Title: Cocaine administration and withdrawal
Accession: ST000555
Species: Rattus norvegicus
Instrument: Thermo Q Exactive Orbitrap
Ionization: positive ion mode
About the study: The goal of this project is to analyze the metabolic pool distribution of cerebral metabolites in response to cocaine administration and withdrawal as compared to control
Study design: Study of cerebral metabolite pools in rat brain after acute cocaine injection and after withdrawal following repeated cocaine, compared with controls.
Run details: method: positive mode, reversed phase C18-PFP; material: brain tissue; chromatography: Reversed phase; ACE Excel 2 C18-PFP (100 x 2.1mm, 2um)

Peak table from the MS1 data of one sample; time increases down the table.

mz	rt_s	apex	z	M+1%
298.2	341	1.5e5	-	-
353.3	342	7.9e5	1	25
348.2	342	7.6e5	1	21
716.3	342	1.8e5	1	65
337.3	342	1.6e5	1	30
780.5	342	1.5e5	1	45
738.4	344	7.5e5	1	42
743.7	344	2.3e5	1	42
378.3	344	1.4e5	-	-
329.3	345	2.2e5	-	-
198.9	345	1.9e5	-	-
324.2	345	1.9e5	1	28
363.3	345	1.4e5	1	32
96.8	347	4.3e5	-	-
633.3	347	2.8e5	-	-
370.2	347	1.5e5	-	-
632.2	348	5.0e5	-	-
637.6	348	1.9e5	1	57
582.2	348	1.5e5	1	55
810.5	349	1.5e5	1	56
355.3	349	2.7e5	1	29
350.2	349	2.1e5	1	33
806.5	350	1.5e5	-	-
391.1	351	1.8e5	1	28
621.2	351	1.6e5	1	42
742.3	351	1.6e5	1	48
619.2	351	1.4e5	1	59
376.1	352	1.3e6	1	23
381.4	352	1.2e6	1	23
739.0	352	5.0e5	1	28
359.2	352	2.5e5	1	21
375.5	352	1.8e5	-	-
370.9	352	1.6e5	1	41
418.4	356	1.8e5	-	-
805.3	357	1.5e7	-	-
811.0	357	8.4e6	1	41
411.8	357	6.7e5	1	21
808.9	357	2.6e5	-	-
395.2	357	7.1e6	1	24
806.8	357	3.4e6	-	-
